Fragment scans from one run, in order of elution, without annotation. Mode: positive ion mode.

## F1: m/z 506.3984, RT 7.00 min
- strong: 506.3994
- medium: 238.1203,381.2682,449.2956,504.3786
- weak: 105.0406,117.0759,135.1070,224.1055,225.1119,239.1225,241.1828,256.1291,327.2111,350.1953,365.2249,366.2386,367.2215,367.2454,381.2369,382.2515,504.2824

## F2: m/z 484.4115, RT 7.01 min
- strong: 482.3976,484.4119
- medium: 196.1326
- weak: 150.1291,162.1303,194.1162,206.1246,208.1311,222.0595,222.1443,438.3967,439.4101

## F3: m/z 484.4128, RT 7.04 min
- strong: 482.3919,484.4126
- medium: 196.1316,208.1329
- weak: 150.1285,162.1280,180.1045,194.1178,206.1162,209.1359,220.1408,222.0538,283.2675,438.4256,482.2678

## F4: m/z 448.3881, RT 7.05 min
- strong: 448.3923
- medium: 158.0820,215.1806,321.2462,339.2750,446.3822
- weak: 117.0750,159.1190,161.1366,163.1476,175.1484,189.1573,213.1686,229.1625,306.2224,308.2261,322.2194,323.2434,323.2640,414.2750,414.3013,446.3260

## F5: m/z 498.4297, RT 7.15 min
- strong: 498.4269
- medium: 210.1504,222.1497,496.3953
- weak: 123.1027,135.1181,164.1435,176.1428,190.1653,194.1176,196.1372,211.1490,223.1499,236.1667,356.2349,357.2408,371.2575,372.2651,452.4132,453.4185,496.2781

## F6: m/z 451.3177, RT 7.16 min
- strong: 451.3141
- weak: 121.1057,135.1147,147.1207,158.0861,161.1313,173.1349,175.1446,184.0936,201.1459,201.1689,202.1721,215.1777,252.1675,269.2125,308.2387,321.2567,339.2653,414.2974,448.3933,449.3064,449.3900

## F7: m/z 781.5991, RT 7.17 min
- strong: 451.3165
- medium: 184.0712,353.2632,373.2108,452.3166
- weak: 374.2014,449.2915,450.2912,453.3218

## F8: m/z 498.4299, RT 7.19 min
- strong: 498.4285
- medium: 210.1521,222.1495,496.3897
- weak: 164.1420,173.1312,176.1431,177.1440,196.1298,208.1344,211.1488,222.0911,223.1523,236.1664,317.1995,356.2380,357.2311,371.2425,372.2558,452.3942,452.4313,453.4276

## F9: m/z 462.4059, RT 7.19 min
- strong: 462.4077
- weak: 107.0869,121.1075,149.1379,183.0799,227.1364,227.1811,283.2297,308.2327,311.2541,322.1914,322.2480,323.2590,324.2739,336.2097,337.2740,338.2068,338.2831,343.1896,421.3057,460.3069,460.3939

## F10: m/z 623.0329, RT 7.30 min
- strong: 540.0076,558.0179,623.0311
- medium: 289.9464,351.9575,393.9722,413.9756,415.9771,455.9890,457.9874,475.9945,477.9794,541.0060
- weak: 269.9308,325.2122,329.9538,331.9393,331.9675,333.9391,373.9608,395.9629,602.0103

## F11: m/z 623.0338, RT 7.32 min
- strong: 477.9916,540.0057,558.0158,623.0333
- medium: 289.9476,311.9463,331.9548,351.9622,393.9713,413.9763,415.9529,415.9763,455.9861,457.9698,475.9945,541.0029
- weak: 269.9341,287.9526,333.9457,373.9636,395.9687,494.0086

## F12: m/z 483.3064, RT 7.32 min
- strong: 357.2362,483.3060
- medium: 228.2317,358.2423
- weak: 104.1113,166.1558,184.0725,200.2057,202.1684,206.0935,228.2086,256.2698,283.2593,311.2787,331.2111,337.2547,355.2243,358.1663,375.2475,398.2292,426.2914,481.2677

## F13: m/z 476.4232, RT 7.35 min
- strong: 476.4234
- medium: 322.2436,337.2728
- weak: 134.9959,157.1009,159.0749,184.0884,243.2107,274.1773,283.2469,323.2614,330.2477,338.2238,338.2583,473.2372,473.3279

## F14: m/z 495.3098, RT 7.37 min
- strong: 369.2359,495.3106
- medium: 370.2405
- weak: 95.0872,140.0672,161.0468,322.3633,371.2462,425.2939,453.3051,492.3408

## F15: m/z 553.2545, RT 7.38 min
- strong: 553.2535
- medium: 184.0712,325.2029,400.2419,415.2367,419.1694,495.2930,551.3821
- weak: 203.1721,226.9499,260.0486,269.1593,551.3267

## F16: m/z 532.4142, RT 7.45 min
- strong: 532.4106
- medium: 244.1325,256.1335
- weak: 121.1015,166.0877,198.0901,198.1300,200.9479,210.1307,224.1343,230.1169,231.1282,245.1267,257.1375,272.1726,292.0896,415.3035,471.2652,486.3320,486.4103,487.4160,529.3926

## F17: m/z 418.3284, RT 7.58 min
- strong: 418.3235
- medium: 154.0768,416.3018
- weak: 95.0922,108.0738,117.0734,146.9836,152.1048,186.1428,197.1341,221.0460,305.2462,321.1288,388.2976

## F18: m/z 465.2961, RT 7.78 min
- strong: 357.2392,465.2955
- medium: 358.2465
- weak: 151.0691,168.8070,179.0681,327.2328,357.1501,358.2047,433.2965,463.3033

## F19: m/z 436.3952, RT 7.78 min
- strong: 436.3930
- medium: 434.3806
- weak: 95.0923,98.9944,112.9974,184.8907,213.1258,333.2688

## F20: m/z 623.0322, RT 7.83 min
- strong: 393.9704,477.9887,540.0055,623.0304
- medium: 125.9965,245.9372,262.2538,331.9471,351.9503,354.9364,391.9742,413.9831,415.9734,455.9878,475.9877,540.9867,541.0154,558.0185
- weak: 268.9878,287.9427,289.9176,329.9684

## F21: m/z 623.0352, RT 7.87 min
- strong: 477.9879,540.0055,558.0151,623.0326
- medium: 267.9398,289.9398,331.9484,351.9633,354.9424,393.9678,413.9767,415.9711,455.9837,457.9877,475.9998,478.9993,541.0134
- weak: 269.9337,310.9990,333.9374,349.9654,559.0198

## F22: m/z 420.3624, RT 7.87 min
- strong: 420.3601
- weak: 132.9987,135.0155,216.9146,221.0585,292.2166,321.1385,322.1156,418.3354

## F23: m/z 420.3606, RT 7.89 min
- strong: 420.3616
- weak: 137.1028,146.9845,161.0491,161.1306,167.1443,176.9714,203.0498,203.0801,221.0572,283.1641,283.2493,284.1579,292.2048,321.0906,321.1408,325.3023,405.3182,405.3613,418.3235

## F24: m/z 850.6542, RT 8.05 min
- strong: 414.2979
- medium: 339.2677,365.3172,366.3228,383.3308,415.2991,432.3119
- weak: 158.0802,201.1674,215.1798,238.1418,255.2106,321.2593,384.3289,416.3119

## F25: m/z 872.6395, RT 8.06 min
- strong: 872.6414
- medium: 472.3016
- weak: 152.0583,184.0737,192.1419,201.1036,226.9500,292.0948,414.2997,454.2934,455.3249,465.2259,472.2410,473.3041,474.3053,517.3725,536.2564,869.5847,870.6013

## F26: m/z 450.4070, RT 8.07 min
- strong: 450.4052
- medium: 149.1394,158.0857,321.2509,339.2737,448.3894,448.4117
- weak: 148.1208,161.1457,162.1414,175.1379,177.1308,189.0291,189.1693,191.1385,201.1697,215.1899,414.2717,414.3093,447.3984,448.3267

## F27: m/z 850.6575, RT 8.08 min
- strong: 365.3189,414.2989
- medium: 255.2092,339.2705,366.3216,383.3265,415.2995,432.3098
- weak: 158.0813,175.1497,201.1659,215.1812,238.1425,241.1974,321.2620,340.2762,384.3328,416.3151

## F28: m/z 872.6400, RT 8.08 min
- strong: 872.6401
- medium: 472.2945
- weak: 121.0990,179.1810,189.0169,200.9438,226.9476,249.0175,262.0681,407.2963,414.3067,426.3114,454.3015,465.2342,472.1908,473.2961,514.3317,650.1845,689.5795,870.5200

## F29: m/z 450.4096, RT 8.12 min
- strong: 450.4112
- medium: 339.2360,448.3914
- weak: 105.0749,109.1010,131.0859,169.1082,184.9377,201.1624,243.1716,306.1887,322.2631,339.2726,340.2708,413.3214,414.2941

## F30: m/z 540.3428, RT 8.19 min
- strong: 238.1239,260.1041,540.3436
- medium: 239.1292,261.1071
- weak: 105.0399,117.0731,122.0599,200.9566,260.0518,262.1122,264.2723

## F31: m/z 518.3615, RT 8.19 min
- strong: 238.1222
- medium: 105.0331,117.0721,122.0642,134.0985,239.1237,256.1346
- weak: 257.1376

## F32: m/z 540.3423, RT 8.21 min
- strong: 238.1227,260.1004,540.3457
- medium: 200.9553,239.1245,256.2572,261.1096
- weak: 105.0352,117.0717,158.9659,257.2646,282.2823,283.2727,284.2937,311.2907

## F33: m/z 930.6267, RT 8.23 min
- strong: 540.3456
- medium: 226.9545,260.1074,540.2173,541.3512,542.3544
- weak: 261.1091

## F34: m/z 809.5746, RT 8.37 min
- strong: 184.0744
- medium: 200.9525,226.9534,809.5737
- weak: 185.0779,526.2236,626.5757,627.5854

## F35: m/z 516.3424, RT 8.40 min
- strong: 238.1213,260.1043,516.3430
- medium: 105.0350,117.0752,239.1257,261.1081
- weak: 122.0611,135.0050,175.0317,184.8929,513.4228

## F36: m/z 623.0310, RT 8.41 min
- strong: 477.9909,540.0020,558.0183,623.0290
- medium: 158.9571,168.0167,216.9271,226.9519,268.9802,280.2686,287.9641,291.9399,331.9530,393.9373,393.9682,395.9605,413.9721,415.9690,455.9747,457.9807,475.9992,541.0068

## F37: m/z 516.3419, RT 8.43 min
- strong: 238.1238,260.1059,516.3386
- medium: 105.0314,117.0700,135.0105
- weak: 156.1899,156.9802,171.1566,173.0872,184.8917,239.1279,240.1287,257.2783,261.0949,364.1524

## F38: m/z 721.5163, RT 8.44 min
- strong: 721.5236
- medium: 184.0759,200.9495
- weak: 139.0748,174.9496,179.0032,183.1022,184.0451,184.8857,216.9219,226.9566,242.9414,244.9712,252.8801,270.9885,310.9200,321.2482,325.1819,327.2361,378.8916,378.9204,719.5485

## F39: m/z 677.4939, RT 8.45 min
- strong: 200.9540,677.4985
- medium: 184.0774,336.9243
- weak: 135.0004,171.1110,199.0924,200.9074,215.0925,226.9462,230.0481,233.1410,243.1177,259.1136,357.1929,494.2914,542.3522,607.4373,674.5057

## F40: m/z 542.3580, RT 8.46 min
- strong: 238.1229,260.1047,542.3565
- medium: 261.1075
- weak: 117.0737,200.9559,239.1239

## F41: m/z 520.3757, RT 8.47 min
- strong: 238.1217,256.1316
- medium: 105.0348,117.0713,134.0933,239.1269,257.1349
- weak: 118.0757,122.0631

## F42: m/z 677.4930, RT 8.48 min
- strong: 677.4958
- medium: 200.9529,542.3678
- weak: 126.1043,171.0879,184.0753,200.9060,202.9972,226.9472,238.1318,260.1005,270.9770,300.8554,336.9221,472.9622,533.6746,542.2684,543.3655,545.2649,660.5959,674.4910,675.5189

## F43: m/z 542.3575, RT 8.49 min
- strong: 238.1226,260.1043,542.3554
- medium: 200.9557,239.1222
- weak: 105.0351,117.0706,122.0628,256.2651,261.1100

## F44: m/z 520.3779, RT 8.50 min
- strong: 238.1222
- medium: 105.0350,117.0716,134.0913,239.1268,256.1300,257.1306
- weak: 106.0401,122.0616,135.1095,256.0986

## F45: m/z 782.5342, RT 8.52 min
- strong: 454.2920,782.5308
- medium: 184.0750,455.2917
- weak: 351.2275,436.2804,455.2283

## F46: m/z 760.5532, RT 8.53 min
- strong: 184.0749,414.2953
- medium: 147.1159,148.0061,158.0767,158.9659,175.1491,189.1649,200.9461,201.1631,203.1432,212.1336,215.1795,216.9307,226.9528,238.1395,306.2017,321.2557,339.2592,340.2748,415.3069,758.5338

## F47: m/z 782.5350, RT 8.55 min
- strong: 454.2928,782.5366
- medium: 184.0730,454.2035,455.2891,486.2637,779.5542,780.5491
- weak: 146.9830,158.9593,200.9522,216.9106,226.9467,244.9709,310.9221,336.9228,352.2411,379.2519,436.2682,441.2969,442.2975,780.4749

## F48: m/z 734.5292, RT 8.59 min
- strong: 184.0750,339.2703,414.2937
- medium: 158.0878,163.1512,175.1506,189.1687,200.9510,201.1639,215.1729,226.1460,226.9483,243.1745,252.1606,264.1614,332.2255,340.2709,415.2739,415.3075,454.3044,455.2842,732.5396

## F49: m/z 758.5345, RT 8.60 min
- strong: 454.2910,758.5324
- medium: 455.2966
- weak: 184.0741,456.2998

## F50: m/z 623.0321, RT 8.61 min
- strong: 475.9940,477.9828,540.0067,623.0316
- medium: 158.9650,226.9540,262.2498,280.2642,289.9511,329.9569,331.9515,351.9444,371.9832,393.9650,413.9789,415.9751,455.9852,475.9464,539.9207,541.0100,558.0062,621.4605

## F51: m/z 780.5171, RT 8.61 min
- strong: 476.2737,780.5140
- medium: 477.2770,478.2812
- weak: 158.9617,184.0688,216.9255,226.9512,454.2994

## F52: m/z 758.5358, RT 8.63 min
- strong: 454.2930,455.2977,758.5363
- medium: 184.0720
- weak: 226.9528,454.1711,456.2982

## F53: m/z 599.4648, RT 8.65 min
- strong: 599.4635
- medium: 200.9534,319.2243
- weak: 152.0660,158.9625,200.9120,226.9544,256.9097,262.2613,270.9630,301.2230,313.0403,319.1627,320.2303,321.2306,396.8597,515.4124

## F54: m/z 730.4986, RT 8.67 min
- strong: 476.2742,730.5012
- medium: 184.0737,477.2797
- weak: 158.0835,158.9685,192.9248,200.9631,216.9255,226.9453,296.1109,317.0997,320.8597,414.3064,447.2514,452.2780,471.2679,476.1378,477.1951,478.2958,727.4947

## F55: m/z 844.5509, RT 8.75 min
- strong: 776.5686,777.5707
- medium: 165.0112,200.9501,216.9248,776.3865,776.4443,778.5769
- weak: 158.9475,220.1900,226.9511,232.9142,378.8280,378.9234,380.2262,476.2835,506.2960,776.3276,777.3558,777.4646,779.5735,841.5942

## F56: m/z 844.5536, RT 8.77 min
- strong: 776.5676,777.5666
- medium: 158.9660,184.0781,200.9601,226.9551,642.5082,776.4097,778.5735,798.5583
- weak: 135.0012,233.0923,368.8813,436.8781,472.8664,502.8735,643.4713,648.4433,777.4349,841.4875,841.5597,844.5549

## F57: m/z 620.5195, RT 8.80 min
- strong: 262.2513,477.9903,540.0018
- medium: 125.9907,250.2515,280.2630,290.0075,292.2417,304.2643,341.2114,343.2253,351.9457,393.9630,413.9784,415.9613,455.9850,475.9976,539.9302,541.0106,558.0167,617.4753,618.5021

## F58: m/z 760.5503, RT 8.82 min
- strong: 184.0751,454.2933,623.4512,760.5483
- medium: 216.9245,226.9554,343.2181,436.2822,455.2878,474.2586,624.4666,625.4837,758.5351
- weak: 158.9645,218.9208,294.8599,352.8969,362.9235,414.3115,476.2681,757.4941,757.5303

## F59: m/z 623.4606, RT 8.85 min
- strong: 343.2180,477.9916,540.0046
- medium: 216.9254,226.9517,325.2080,341.2120,343.1447,344.2204,393.9660,413.9724,415.9736,429.3018,429.3366,455.9813,475.9818,540.9863,558.0187,621.4156,621.8488,621.8998,623.4649

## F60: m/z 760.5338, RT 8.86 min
- strong: 226.9541,454.2928,758.5345,760.5442
- medium: 158.9657,184.0707,216.9217,276.2638,343.2236,429.3173,455.2946,456.2968,476.2832,477.2787,623.4573,624.4745
- weak: 184.0415,352.9087,429.2727,430.3312,559.5360,758.4368

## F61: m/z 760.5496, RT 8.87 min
- strong: 454.2938,476.2758,758.5366,760.5506
- medium: 184.0768,216.9246,226.9543,343.2028,455.2918,477.2802,623.4481,624.4727
- weak: 98.0235,226.8814,276.2694,277.2670,325.2007,344.2287,429.3192,436.2835,456.2964,624.4277

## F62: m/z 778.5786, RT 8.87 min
- strong: 778.5814
- medium: 200.9534,226.9396,476.2714,776.5613
- weak: 122.0894,139.0410,174.9546,200.9201,216.9140,232.9090,244.9862,310.9319,336.9172,392.3490,436.8548,447.3539,465.2967,504.8702,623.4694,624.4597,776.4994

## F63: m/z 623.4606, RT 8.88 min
- strong: 343.2209,623.4618
- medium: 325.2024,344.2193,393.9680,477.9945,540.0056,558.0158
- weak: 158.9709,226.9535,326.2161,331.9617,345.2264,415.9612,455.9905,475.9617,475.9974,541.0171

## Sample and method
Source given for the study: animalia
Instrument: maXis
Preparation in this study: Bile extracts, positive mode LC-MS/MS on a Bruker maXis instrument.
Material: bile
Method: positive mode LC-MS/MS, maXis
Dataset: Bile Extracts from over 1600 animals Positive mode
